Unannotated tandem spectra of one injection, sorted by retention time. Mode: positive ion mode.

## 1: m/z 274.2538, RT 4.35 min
No. 质荷比 相对强度
1 70.0059 190
2 79.0007 52
3 88.0225 699
4 94.9667 78
5 95.0320 63
6 102.0416 435
7 104.0219 53
8 106.0387 1020
9 107.0395 76
10 109.0536 116
11 132.9188 77
12 145.0647 60
13 150.9354 69
14 166.0554 55
15 168.9485 57
16 170.9812 52
17 173.1020 54
18 212.2110 98
19 230.2245 312
20 256.2411 1669
21 257.2422 230
22 274.2545 9999

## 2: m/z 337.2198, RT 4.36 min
No. 质荷比 相对强度
1 76.9490 1362
2 95.0344 1096
3 110.0225 1717
4 151.0344 856
5 152.9705 1103
6 163.0382 1559
7 165.0528 1368
8 177.0573 982
9 186.9644 1008
10 217.0455 893
11 235.1030 843
12 235.1415 1787
13 249.1237 1432
14 249.1551 1571
15 263.1409 1160
16 277.1578 2079
17 291.1735 1793
18 292.9627 2281
19 317.1970 843
20 319.2041 1457
21 335.2046 9999
22 337.2187 2129

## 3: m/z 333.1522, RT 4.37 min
No. 质荷比 相对强度
1 94.9638 1579
2 94.9962 1125
3 95.0338 1619
4 97.0174 1114
5 104.9844 1568
6 105.0204 1032
7 119.0413 867
8 135.0757 1155
9 137.0919 1083
10 149.0208 8086
11 150.0234 1022
12 152.9718 856
13 159.0074 1032
14 168.9500 836
15 170.9779 939
16 261.1134 1032
17 277.0848 1011
18 277.1570 1362
19 291.1772 846
20 292.9681 980
21 331.1676 1630
22 333.1526 9999

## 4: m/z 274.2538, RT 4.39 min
No. 质荷比 相对强度
1 70.0081 256
2 76.9495 86
3 81.0133 101
4 85.0459 164
5 88.0220 925
6 98.9238 160
7 102.0413 465
8 106.0384 594
9 152.9886 125
10 168.9513 89
11 186.9640 131
12 190.9935 89
13 212.2073 145
14 221.0486 84
15 230.2211 346
16 256.2420 2064
17 257.2476 234
18 274.2541 9999

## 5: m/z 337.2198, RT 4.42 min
No. 质荷比 相对强度
1 98.9261 1247
2 110.0247 1114
3 124.9793 1147
4 137.0170 1816
5 151.0359 1452
6 165.0534 1120
7 177.0580 1187
8 186.9651 1240
9 193.0862 1008
10 205.0893 988
11 221.0869 2102
12 235.1404 1677
13 244.1409 1028
14 249.1223 1399
15 249.1578 1492
16 263.1373 1426
17 277.1575 2401
18 291.1785 2295
19 292.9647 1723
20 319.2071 1107
21 335.2058 9999
22 337.2193 2905

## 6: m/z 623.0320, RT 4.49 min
No. 质荷比 相对强度
1 289.9235 509
2 331.9384 840
3 351.9480 441
4 393.9597 1682
5 413.9691 815
6 415.9643 1010
7 455.9799 1204
8 475.9871 1504
9 477.9840 2559
10 478.9826 388
11 540.0027 7192
12 541.0063 1011
13 558.0134 2574
14 559.0176 353
15 623.0323 9999

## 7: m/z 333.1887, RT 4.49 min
No. 质荷比 相对强度
1 66.9931 351
2 81.0147 853
3 94.9987 549
4 95.0339 521
5 96.0364 336
6 104.9853 1373
7 107.0384 347
8 109.0552 770
9 119.0390 343
10 121.0558 458
11 123.0399 699
12 135.0733 438
13 142.0931 328
14 149.0213 3913
15 150.0224 340
16 165.0195 359
17 174.9948 312
18 194.0837 478
19 245.1183 410
20 275.1382 391
21 317.1944 312
22 333.1880 9999

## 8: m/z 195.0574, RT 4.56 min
No. 质荷比 相对强度
1 68.9857 208
2 83.0057 376
3 84.0110 257
4 94.9969 685
5 107.0017 285
6 109.0513 275
7 110.0231 2041
8 120.9828 591
9 121.9877 210
10 122.9981 759
11 132.9161 245
12 138.0253 9999
13 139.0281 792
14 150.9329 572
15 167.0338 317
16 174.9924 285
17 195.0561 2827

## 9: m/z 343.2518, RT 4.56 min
No. 质荷比 相对强度
1 76.9493 6855
2 94.9644 9999
3 95.0357 2408
4 95.9644 1240
5 107.0385 1416
6 109.0537 2199
7 112.9807 1521
8 116.9908 1384
9 121.0553 1345
10 123.0737 1482
11 128.9936 1396
12 131.0099 1357
13 132.9915 1821
14 143.0123 3249
15 147.0074 1749
16 157.0307 2605
17 161.0246 1632
18 171.0494 1221
19 323.2262 6122
20 324.2285 2311
21 325.2397 4348
22 341.2382 2656

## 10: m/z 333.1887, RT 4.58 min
No. 质荷比 相对强度
1 81.0163 768
2 93.0172 501
3 95.0000 454
4 95.0346 1117
5 97.0141 543
6 104.9468 485
7 104.9827 1201
8 107.0358 1243
9 123.0756 496
10 135.0804 564
11 137.0158 475
12 137.0905 480
13 148.0803 574
14 149.0207 5732
15 150.0247 981
16 159.0769 684
17 165.0161 554
18 202.9942 496
19 279.2142 862
20 317.1894 585
21 331.1901 710
22 333.1892 9999

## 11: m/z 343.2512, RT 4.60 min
No. 质荷比 相对强度
1 76.9492 6928
2 81.0146 1974
3 94.9648 9999
4 94.9997 1194
5 95.0339 3293
6 104.9866 1516
7 109.0514 1122
8 112.9796 1565
9 116.9891 1969
10 128.9941 1338
11 143.0127 3462
12 145.0283 1107
13 147.0075 2676
14 157.0320 1468
15 161.0275 1310
16 163.0394 1300
17 173.0647 1338
18 287.1853 1185
19 323.2245 3972
20 325.2390 2668
21 326.2426 1223
22 341.2385 2253

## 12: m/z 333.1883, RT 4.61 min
No. 质荷比 相对强度
1 81.0150 2240
2 93.0156 572
3 95.0359 1605
4 97.0495 952
5 98.0171 604
6 104.9854 1151
7 107.0378 1269
8 109.0533 2029
9 110.0571 834
10 121.0582 566
11 133.0587 635
12 135.0388 940
13 137.0151 1014
14 149.0213 6738
15 152.0773 678
16 156.9821 629
17 207.0688 610
18 277.1530 654
19 292.9683 554
20 305.1525 535
21 331.1664 1157
22 333.1881 9999

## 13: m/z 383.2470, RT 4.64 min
No. 质荷比 相对强度
1 66.9955 267
2 95.0321 313
3 97.0131 263
4 116.0240 378
5 132.9199 680
6 135.0056 417
7 135.0370 340
8 150.9362 363
9 167.0833 328
10 168.9462 440
11 186.9592 657
12 204.9826 367
13 273.1245 290
14 277.1767 297
15 299.1374 452
16 301.1593 297
17 325.2394 259
18 363.2192 332
19 364.2327 324
20 380.2196 282
21 381.2313 7900
22 383.2466 9999

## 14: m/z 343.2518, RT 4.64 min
No. 质荷比 相对强度
1 76.9489 7826
2 81.0140 1482
3 93.0188 1251
4 94.9648 9999
5 109.0539 1352
6 112.9799 1814
7 116.9909 2766
8 120.9861 1117
9 131.0089 1393
10 143.0116 1854
11 157.0290 1348
12 161.0260 1093
13 245.1344 1048
14 249.1617 1372
15 259.1461 1101
16 273.1668 1466
17 287.1848 1814
18 323.2262 3667
19 324.2250 1166
20 325.2396 5312
21 326.2415 1328
22 341.2377 2053

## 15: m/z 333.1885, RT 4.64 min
No. 质荷比 相对强度
1 80.9782 573
2 81.0155 1095
3 83.0302 673
4 95.0362 743
5 97.0506 724
6 104.9851 1308
7 107.0404 654
8 109.0539 1214
9 121.0548 1076
10 123.0716 1108
11 133.0614 680
12 137.0540 635
13 149.0219 3877
14 149.0563 629
15 150.0240 1108
16 170.9823 818
17 192.0781 654
18 214.9882 749
19 277.1586 1673
20 292.9659 755
21 331.1703 755
22 333.1907 9999

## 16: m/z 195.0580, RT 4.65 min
No. 质荷比 相对强度
1 83.0046 1041
2 94.9978 491
3 96.9897 257
4 104.9969 240
5 108.9919 995
6 110.0243 2656
7 111.0257 250
8 114.9635 310
9 120.9835 764
10 122.9980 1809
11 132.9714 354
12 135.0016 267
13 138.0247 9999
14 139.0296 798
15 149.0212 237
16 150.9322 701
17 154.0316 284
18 186.9669 300
19 195.0563 2744

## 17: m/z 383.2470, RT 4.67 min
No. 质荷比 相对强度
1 76.9497 360
2 80.8909 346
3 84.0264 328
4 94.9662 374
5 116.9385 365
6 155.0485 328
7 166.9808 314
8 186.9596 415
9 217.0504 305
10 259.0989 365
11 283.1432 461
12 302.1534 369
13 303.1738 378
14 341.1459 360
15 366.2372 651
16 381.2320 9999
17 383.2477 8129

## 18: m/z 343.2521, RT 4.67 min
No. 质荷比 相对强度
1 76.9487 7104
2 81.0134 1755
3 94.9646 9999
4 95.0340 2885
5 104.9439 1716
6 104.9853 1312
7 109.0538 1721
8 112.9809 1590
9 116.9913 3130
10 128.9931 1483
11 131.0090 1409
12 135.0742 1238
13 145.0283 1886
14 147.0103 1835
15 157.0312 3613
16 159.0086 1949
17 161.0260 2033
18 171.0461 1721
19 173.0641 1329
20 323.2242 4897
21 325.2391 3591
22 341.2368 2324

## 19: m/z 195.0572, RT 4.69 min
No. 质荷比 相对强度
1 68.9861 232
2 81.0149 239
3 88.9151 232
4 94.9994 682
5 108.0090 309
6 108.9900 295
7 110.0235 1213
8 119.0411 264
9 122.9975 1033
10 126.9632 418
11 132.9170 562
12 138.0246 9999
13 139.0294 1103
14 140.9823 411
15 142.9127 232
16 150.9311 745
17 167.0332 267
18 168.9471 257
19 170.9991 450
20 195.0561 2281

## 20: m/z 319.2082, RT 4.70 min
No. 质荷比 相对强度
1 84.0284 468
2 95.0337 405
3 104.9437 306
4 133.0604 528
5 134.9543 385
6 136.0355 262
7 150.9335 365
8 152.9717 290
9 160.9772 278
10 170.9802 294
11 186.9583 290
12 186.9982 349
13 191.0365 278
14 203.0343 314
15 225.0196 377
16 226.0153 266
17 227.0164 564
18 231.0661 357
19 284.1750 266
20 317.1899 453
21 319.2092 9999

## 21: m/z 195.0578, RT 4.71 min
No. 质荷比 相对强度
1 68.9862 303
2 83.0065 1186
3 94.9960 236
4 96.9886 226
5 98.0119 270
6 108.9898 236
7 109.0524 303
8 110.0237 2315
9 111.0230 330
10 114.9620 249
11 117.0280 280
12 120.9841 405
13 123.0001 826
14 135.0059 233
15 138.0254 9999
16 139.0280 759
17 150.9315 455
18 162.9910 226
19 167.0394 438
20 172.9750 229
21 189.0094 344
22 195.0563 3593

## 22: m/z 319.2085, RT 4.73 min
No. 质荷比 相对强度
1 80.9762 293
2 81.0124 312
3 83.0305 441
4 104.9443 258
5 107.0357 386
6 109.0535 332
7 121.0548 328
8 152.9659 285
9 170.9835 480
10 197.0159 285
11 225.0159 421
12 225.0361 320
13 227.0138 1405
14 229.0447 340
15 259.1077 265
16 301.0509 289
17 317.1515 344
18 317.1979 371
19 319.2069 9999

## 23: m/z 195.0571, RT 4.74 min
No. 质荷比 相对强度
1 71.8930 258
2 83.0063 295
3 84.9733 274
4 90.8962 264
5 93.0180 247
6 94.9962 258
7 108.9106 227
8 110.0241 3359
9 111.0086 244
10 120.9826 319
11 122.9975 1474
12 132.9174 285
13 135.0032 251
14 138.0257 9999
15 139.0294 806
16 150.9306 596
17 162.9836 254
18 169.0588 234
19 172.9775 234
20 179.0006 227
21 189.0087 251
22 195.0557 3867

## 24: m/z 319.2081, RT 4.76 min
No. 质荷比 相对强度
1 93.0178 464
2 109.0530 377
3 121.0573 560
4 160.9719 306
5 165.0517 260
6 170.9793 264
7 174.9996 317
8 225.0197 1000
9 226.0147 553
10 227.0136 2358
11 228.0115 253
12 228.1424 239
13 245.2023 239
14 259.0995 310
15 285.0091 391
16 292.9700 257
17 301.0409 795
18 317.1942 549
19 319.2088 9999

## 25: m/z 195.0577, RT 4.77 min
No. 质荷比 相对强度
1 80.9884 304
2 81.0132 246
3 83.0057 819
4 108.9907 406
5 110.0244 2195
6 111.0277 229
7 123.0004 912
8 132.9186 232
9 134.9517 334
10 138.0251 9999
11 139.0275 321
12 150.9338 454
13 150.9690 328
14 168.9968 263
15 173.0125 307
16 174.9919 300
17 195.0569 2590

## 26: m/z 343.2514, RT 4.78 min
No. 质荷比 相对强度
1 76.9490 5883
2 81.0148 1824
3 94.9652 7812
4 95.0339 3889
5 109.0548 2656
6 112.9793 1681
7 116.9923 1774
8 121.0563 1588
9 128.9947 2322
10 133.0591 1482
11 143.0121 4907
12 145.0265 1432
13 147.0088 2336
14 157.0304 3510
15 159.0108 1731
16 171.0493 1503
17 183.0521 1410
18 323.2237 9999
19 324.2281 4194
20 325.2383 2983
21 327.2571 1396
22 341.2387 5961

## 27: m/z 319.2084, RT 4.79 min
No. 质荷比 相对强度
1 81.0167 323
2 95.0365 496
3 121.0538 258
4 123.0368 228
5 124.9461 272
6 160.9803 330
7 170.9775 245
8 172.9823 235
9 225.0177 799
10 226.0208 350
11 227.0117 1339
12 293.1404 245
13 301.0405 265
14 317.1451 432
15 317.1922 292
16 319.2086 9999

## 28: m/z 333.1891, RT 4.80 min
No. 质荷比 相对强度
1 79.0027 705
2 81.0148 1844
3 82.9944 1185
4 83.0304 724
5 93.0182 973
6 94.9969 942
7 95.0330 999
8 98.9935 749
9 104.9848 1166
10 109.0542 1012
11 121.0548 634
12 133.0598 890
13 137.0572 711
14 149.0213 2499
15 149.0566 679
16 150.0213 654
17 193.0526 621
18 235.1040 666
19 275.1342 769
20 287.1335 602
21 331.1707 615
22 333.1902 9999

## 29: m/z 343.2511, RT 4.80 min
No. 质荷比 相对强度
1 76.9486 3825
2 93.0180 1643
3 94.9644 6293
4 95.0345 3300
5 107.0350 1207
6 109.0530 1658
7 116.9913 1067
8 128.9930 2193
9 131.0107 1202
10 143.0118 3781
11 147.0092 1803
12 147.0443 1136
13 157.0296 2654
14 161.0264 1727
15 163.0385 1332
16 171.0487 1932
17 183.0508 1398
18 305.2114 961
19 323.2247 9999
20 324.2278 2524
21 325.2346 1803
22 341.2367 4978

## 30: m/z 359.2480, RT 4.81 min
No. 质荷比 相对强度
1 76.9493 2489
2 81.0153 2556
3 93.0177 1651
4 94.9645 6796
5 94.9981 1144
6 95.0351 2588
7 107.0371 1511
8 121.0568 1345
9 123.0731 1077
10 132.9899 3222
11 135.0756 1089
12 147.0080 1199
13 157.0307 1211
14 159.0098 1584
15 275.1393 2391
16 292.9671 1461
17 321.2115 1052
18 323.2238 9999
19 324.2265 1749
20 325.2233 1138
21 339.2141 1351
22 341.2365 3047

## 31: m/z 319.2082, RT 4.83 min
No. 质荷比 相对强度
1 81.0168 445
2 93.0183 320
3 109.0526 261
4 116.9455 289
5 119.0399 417
6 133.0600 437
7 154.9792 281
8 175.0825 261
9 225.0191 406
10 226.0198 343
11 227.0142 1368
12 228.9917 277
13 252.9497 464
14 317.1905 1026
15 319.2089 9999

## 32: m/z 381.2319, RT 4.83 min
No. 质荷比 相对强度
1 139.0337 162
2 149.0190 186
3 150.9338 228
4 161.0953 211
5 169.0641 176
6 172.9180 230
7 204.9764 160
8 244.9560 160
9 291.1183 169
10 301.1549 303
11 320.2413 2737
12 321.2440 749
13 363.2224 655
14 365.2424 364
15 379.1619 223
16 379.2271 254
17 381.2318 9999

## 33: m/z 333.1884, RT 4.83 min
No. 质荷比 相对强度
1 66.9961 940
2 70.9901 791
3 81.0153 1239
4 82.9982 798
5 83.0307 1642
6 93.0192 709
7 94.9974 1194
8 95.0337 2217
9 97.0136 962
10 104.9851 1589
11 107.0378 1268
12 109.0528 1529
13 121.0562 948
14 135.0758 985
15 149.0196 3715
16 170.9785 835
17 179.0356 918
18 193.0509 754
19 225.0144 933
20 275.1363 948
21 331.1968 1022
22 333.1895 9999

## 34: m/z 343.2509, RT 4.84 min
No. 质荷比 相对强度
1 66.9956 1401
2 76.9487 6323
3 81.0145 2729
4 93.0186 1684
5 94.9644 7900
6 95.0341 3249
7 104.9881 1572
8 107.0364 1836
9 112.9803 1421
10 128.9938 1730
11 132.9881 1368
12 135.0749 1421
13 143.0126 4033
14 145.0301 1349
15 147.0075 1888
16 157.0314 3889
17 169.0327 2085
18 171.0474 1914
19 323.2241 9999
20 324.2276 2934
21 325.2363 1362
22 341.2379 5947

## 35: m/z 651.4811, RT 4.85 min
No. 质荷比 相对强度
1 124.9777 1677
2 137.0155 485
3 138.9964 556
4 151.0356 704
5 153.0154 487
6 165.0525 533
7 207.1079 510
8 209.0866 487
9 221.1232 474
10 235.1440 696
11 249.1593 2182
12 319.2075 2009
13 320.2097 603
14 321.2245 2199
15 335.2028 2824
16 336.2089 529
17 337.0882 3308
18 337.2201 9999
19 338.0938 512
20 338.2237 1816
21 339.2336 512
22 351.2016 676

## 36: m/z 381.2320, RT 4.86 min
No. 质荷比 相对强度
1 95.0372 321
2 110.0552 232
3 150.9335 375
4 152.9656 229
5 183.0097 232
6 186.9631 443
7 195.0713 307
8 219.1428 239
9 292.9651 573
10 299.1366 314
11 301.1497 583
12 320.2405 7812
13 321.2421 2162
14 363.2207 856
15 364.2156 235
16 365.2355 293
17 379.2216 392
18 381.2320 9999

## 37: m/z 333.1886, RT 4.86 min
No. 质荷比 相对强度
1 66.9941 631
2 70.9915 796
3 81.0148 1029
4 95.0339 1104
5 104.9865 1056
6 105.0218 1214
7 107.0379 686
8 109.0154 754
9 109.0524 796
10 125.0537 549
11 127.0348 624
12 147.0785 610
13 149.0213 3112
14 149.0572 555
15 165.0537 604
16 179.0368 1001
17 183.1408 665
18 193.0501 933
19 207.1066 624
20 221.1689 624
21 331.1944 1104
22 333.1890 9999

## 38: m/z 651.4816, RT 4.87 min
No. 质荷比 相对强度
1 124.9772 1595
2 137.0163 632
3 151.0355 540
4 165.0540 446
5 179.0707 657
6 181.0513 454
7 207.1066 449
8 235.1400 644
9 249.1607 2156
10 319.2084 1942
11 320.2115 428
12 321.2231 2239
13 322.2279 558
14 334.1908 486
15 335.2045 2676
16 336.2081 736
17 337.0897 3017
18 337.2207 9999
19 338.0934 687
20 338.2250 2113
21 339.2317 512
22 351.2018 556

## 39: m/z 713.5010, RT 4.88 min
No. 质荷比 相对强度
1 124.9760 3886
2 142.9726 2488
3 156.9918 1028
4 227.0802 1064
5 249.1590 1904
6 263.1752 1252
7 319.2088 1600
8 321.2274 1155
9 335.2049 3484
10 337.2199 9999
11 338.2224 2325
12 339.2336 1043
13 351.2000 993
14 367.2506 961
15 380.2651 4167
16 381.2313 6762
17 382.2333 1402
18 383.2458 3220
19 397.2268 2727
20 399.2446 7695
21 400.2467 2337
22 413.2217 955

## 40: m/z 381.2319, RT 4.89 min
No. 质荷比 相对强度
1 98.9331 392
2 119.0379 272
3 149.0202 276
4 168.9467 317
5 186.9674 359
6 219.0258 470
7 235.0012 338
8 235.0649 392
9 252.9454 392
10 275.1329 536
11 291.1727 280
12 301.1552 568
13 320.2402 3449
14 321.2436 734
15 322.2498 601
16 363.2195 297
17 364.2263 292
18 379.2022 424
19 381.2313 9999

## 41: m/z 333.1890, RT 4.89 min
No. 质荷比 相对强度
1 81.0150 797
2 83.0331 710
3 91.0009 494
4 93.0179 1233
5 94.9995 1111
6 95.0349 3205
7 97.0123 582
8 104.9841 1204
9 109.0535 1623
10 119.0399 541
11 121.0575 634
12 135.0764 1239
13 145.0619 640
14 149.0228 2106
15 150.0268 529
16 161.0979 576
17 165.0175 721
18 170.9835 582
19 179.0337 477
20 186.9631 640
21 211.1756 489
22 333.1895 9999

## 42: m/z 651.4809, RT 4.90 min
No. 质荷比 相对强度
1 124.9775 1682
2 137.0160 685
3 151.0351 818
4 165.0549 567
5 179.0728 589
6 235.1425 776
7 249.1583 2571
8 263.1746 464
9 277.1938 705
10 319.2082 2015
11 320.2093 605
12 321.2229 1791
13 333.1896 778
14 334.1910 923
15 335.2053 3291
16 336.2084 512
17 337.0899 3305
18 337.2202 9999
19 338.0948 651
20 338.2231 2466
21 339.2295 566
22 351.1966 555

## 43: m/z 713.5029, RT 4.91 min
No. 质荷比 相对强度
1 124.9774 2763
2 142.9748 1505
3 156.9908 1088
4 221.1254 839
5 249.1592 1139
6 263.1786 849
7 277.1953 1179
8 311.1843 861
9 319.2080 1200
10 321.2242 1219
11 335.2039 2505
12 337.0901 837
13 337.2210 9999
14 338.2239 1791
15 367.2495 1017
16 380.2649 1482
17 381.2322 5385
18 382.2349 898
19 383.2464 3105
20 397.2312 1817
21 399.2441 7743
22 400.2505 1627

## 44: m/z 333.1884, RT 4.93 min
No. 质荷比 相对强度
1 69.0119 410
2 81.0145 688
3 95.0356 1473
4 96.0372 485
5 97.0128 536
6 107.0385 490
7 109.0522 882
8 110.0233 464
9 123.0375 427
10 137.0172 680
11 139.0705 485
12 149.0215 2213
13 165.0186 388
14 165.0543 452
15 179.0336 642
16 191.0787 367
17 193.0550 536
18 207.0710 452
19 221.0880 561
20 249.1647 431
21 287.1324 566
22 333.1892 9999

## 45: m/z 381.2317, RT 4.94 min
No. 质荷比 相对强度
1 109.0556 442
2 117.0205 419
3 134.9512 407
4 150.9325 531
5 151.0338 495
6 152.0120 478
7 168.9447 407
8 172.9126 448
9 223.0355 448
10 235.0742 424
11 301.1586 442
12 320.2379 1816
13 321.2422 926
14 322.2464 442
15 337.1187 755
16 363.2231 784
17 379.1616 684
18 379.2194 619
19 379.2506 478
20 379.2734 578
21 381.2317 9999

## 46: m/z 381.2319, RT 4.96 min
No. 质荷比 相对强度
1 134.9561 366
2 168.9501 541
3 186.9581 666
4 190.9779 382
5 263.0998 459
6 275.1320 546
7 301.1533 633
8 307.1378 486
9 319.2251 814
10 320.2387 1677
11 363.2188 989
12 365.2376 519
13 379.2689 497
14 381.2312 9999

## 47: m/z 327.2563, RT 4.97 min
No. 质荷比 相对强度
1 76.9493 4931
2 81.0137 1340
3 92.9849 848
4 94.9647 9999
5 95.0359 1280
6 96.9436 735
7 108.9838 879
8 109.0567 780
9 112.9800 1128
10 117.0256 1507
11 119.0075 659
12 120.9862 720
13 123.0729 1061
14 129.0272 1356
15 133.0593 690
16 137.0204 704
17 141.0285 2084
18 155.0487 1000
19 186.0772 871
20 233.0613 637
21 307.1475 727
22 327.2573 3681

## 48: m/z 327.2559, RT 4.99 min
No. 质荷比 相对强度
1 69.0110 841
2 76.9489 5927
3 81.0164 1026
4 94.9649 9999
5 94.9992 908
6 95.0348 1244
7 95.9664 765
8 98.9333 1068
9 108.9833 1161
10 109.0544 1261
11 112.9798 3188
12 116.9477 866
13 120.9861 1161
14 121.0561 774
15 123.0728 1211
16 131.0092 892
17 137.0196 1110
18 141.0305 1665
19 155.0490 841
20 173.0639 790
21 309.2453 765
22 327.2555 4777

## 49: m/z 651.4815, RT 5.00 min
No. 质荷比 相对强度
1 124.9770 1604
2 137.0143 695
3 138.9950 575
4 151.0360 717
5 153.0145 671
6 167.0314 529
7 170.9802 584
8 179.0706 649
9 181.0509 460
10 221.1250 536
11 249.1595 2678
12 277.1943 539
13 319.2099 1610
14 321.2236 1786
15 322.2259 536
16 335.2042 1854
17 337.0895 3039
18 337.2204 9999
19 338.0910 760
20 338.2234 1738
21 339.2319 617
22 355.2336 477

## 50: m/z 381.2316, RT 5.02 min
No. 质荷比 相对强度
1 71.0269 464
2 94.9632 477
3 152.9672 464
4 179.0741 536
5 186.9627 876
6 223.0675 595
7 301.1631 666
8 319.2313 444
9 320.2409 568
10 363.2187 699
11 365.2494 451
12 379.2095 719
13 381.2318 9999

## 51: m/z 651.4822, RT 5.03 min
No. 质荷比 相对强度
1 124.9769 1592
2 137.0167 1355
3 138.9961 870
4 151.0357 767
5 153.0149 478
6 165.0518 559
7 167.0331 495
8 179.0712 592
9 181.0510 685
10 235.1401 845
11 249.1591 3549
12 277.1943 582
13 289.1559 560
14 318.2251 609
15 319.2084 1964
16 320.2119 580
17 321.2240 1461
18 335.2048 1598
19 337.0899 3315
20 337.2203 9999
21 338.0926 1092
22 338.2247 2302

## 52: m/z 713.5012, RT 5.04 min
No. 质荷比 相对强度
1 124.9775 2544
2 137.0157 1025
3 138.9960 903
4 142.9740 3684
5 156.9908 1686
6 181.0490 877
7 249.1605 1759
8 319.2086 1005
9 321.2239 1145
10 335.2032 1616
11 337.2198 9999
12 338.2241 2259
13 339.2275 905
14 367.2502 1102
15 381.2310 4387
16 382.2352 1543
17 383.2462 2531
18 397.2262 2180
19 398.2285 890
20 399.2444 8359
21 400.2465 1941
22 401.2515 795

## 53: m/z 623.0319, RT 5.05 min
No. 质荷比 相对强度
1 289.9228 522
2 321.2231 365
3 331.9372 729
4 337.2214 432
5 351.9435 569
6 353.9396 438
7 393.9602 1401
8 413.9663 1075
9 415.9628 888
10 455.9792 1331
11 457.9728 462
12 475.9868 1631
13 477.9844 3211
14 540.0034 7568
15 541.0054 725
16 558.0139 2571
17 559.0153 369
18 623.0316 9999

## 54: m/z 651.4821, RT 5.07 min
No. 质荷比 相对强度
1 124.9769 1637
2 137.0155 1088
3 138.9958 661
4 151.0345 438
5 153.0145 639
6 165.0533 600
7 170.9791 682
8 179.0372 402
9 181.0517 441
10 193.0514 460
11 235.1443 395
12 249.1595 2617
13 277.1900 524
14 319.2102 1203
15 320.2130 419
16 321.2239 1305
17 335.2055 1670
18 337.0910 3567
19 337.2201 9999
20 338.0934 551
21 338.2234 2115
22 339.2330 416

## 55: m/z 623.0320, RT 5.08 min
No. 质荷比 相对强度
1 289.9253 476
2 321.2226 439
3 331.9384 990
4 337.2234 436
5 351.9464 642
6 393.9597 1149
7 413.9697 943
8 415.9628 879
9 455.9804 1108
10 457.9773 373
11 475.9871 1575
12 477.9834 2857
13 540.0027 7389
14 541.0056 916
15 558.0137 2260
16 623.0322 9999

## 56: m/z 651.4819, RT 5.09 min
No. 质荷比 相对强度
1 124.9768 2138
2 137.0154 751
3 138.9966 940
4 153.0161 559
5 167.0315 723
6 170.9787 491
7 179.0347 527
8 193.0523 480
9 193.0890 518
10 207.0704 684
11 235.1397 1102
12 249.1590 2917
13 277.1949 678
14 319.2081 1760
15 321.2250 1948
16 333.1871 450
17 335.2059 1390
18 337.0911 3269
19 337.2206 9999
20 338.0940 717
21 338.2237 2231
22 339.2288 529

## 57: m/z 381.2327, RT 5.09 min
No. 质荷比 相对强度
1 143.0461 813
2 150.9352 679
3 175.0075 545
4 301.1597 615
5 319.2343 861
6 363.2173 663
7 379.2668 892
8 381.2325 9999

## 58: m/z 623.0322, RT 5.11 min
No. 质荷比 相对强度
1 289.9248 465
2 331.9380 642
3 337.2213 438
4 351.9464 598
5 353.9421 470
6 393.9598 1291
7 413.9680 979
8 415.9634 1102
9 455.9805 1305
10 457.9787 502
11 475.9873 2076
12 477.9835 3166
13 540.0032 7997
14 541.0057 880
15 558.0143 2920
16 559.0229 371
17 623.0317 9999

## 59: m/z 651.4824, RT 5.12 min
No. 质荷比 相对强度
1 124.9770 2868
2 137.0158 975
3 138.9959 970
4 153.0141 998
5 165.0546 590
6 167.0330 673
7 170.9807 724
8 179.0361 606
9 181.0508 644
10 193.0539 940
11 235.1406 660
12 249.1588 2873
13 250.1656 556
14 319.2084 1723
15 321.2224 1688
16 333.1883 544
17 335.2034 1455
18 336.2112 745
19 337.0897 4355
20 337.2208 9999
21 338.0940 981
22 338.2245 2673

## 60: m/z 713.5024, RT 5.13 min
No. 质荷比 相对强度
1 124.9770 2863
2 142.9738 2383
3 156.9921 1084
4 195.0657 757
5 249.1617 1626
6 277.1943 864
7 319.2073 843
8 321.2217 1141
9 335.2043 1736
10 337.0898 1299
11 337.2205 9999
12 338.2220 1749
13 339.2280 838
14 355.2310 801
15 367.2530 2270
16 381.2322 4143
17 382.2366 966
18 383.2476 1911
19 384.2503 746
20 397.2269 1722
21 399.2426 7153
22 400.2437 1712

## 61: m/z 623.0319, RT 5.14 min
No. 质荷比 相对强度
1 331.9391 647
2 351.9454 482
3 393.9603 1421
4 413.9677 767
5 415.9626 950
6 455.9804 1616
7 457.9771 447
8 475.9872 1574
9 477.9834 2751
10 540.0031 7248
11 541.0042 807
12 558.0139 2316
13 559.0184 413
14 623.0316 9999

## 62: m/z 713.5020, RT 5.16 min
No. 质荷比 相对强度
1 124.9773 4089
2 142.9733 4628
3 156.9923 2076
4 171.0102 1048
5 249.1590 2282
6 277.1949 1411
7 319.2076 1157
8 320.2402 1877
9 321.2300 1000
10 335.2078 2607
11 337.0909 1697
12 337.2190 9999
13 338.2260 2141
14 339.2284 977
15 355.2354 1016
16 367.2505 2739
17 381.2316 6118
18 382.2381 1588
19 383.2436 2411
20 397.2269 2029
21 399.2421 9491
22 400.2481 2500

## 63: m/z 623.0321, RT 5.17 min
No. 质荷比 相对强度
1 289.9253 550
2 331.9386 976
3 351.9471 744
4 353.9420 547
5 393.9594 1931
6 413.9679 1126
7 415.9633 1318
8 455.9815 1727
9 457.9793 561
10 475.9883 1943
11 477.9839 3291
12 478.9816 402
13 540.0027 8172
14 541.0062 1089
15 558.0146 2862
16 559.0188 430
17 623.0317 9999

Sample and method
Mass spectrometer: impact HD
Run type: blank
Data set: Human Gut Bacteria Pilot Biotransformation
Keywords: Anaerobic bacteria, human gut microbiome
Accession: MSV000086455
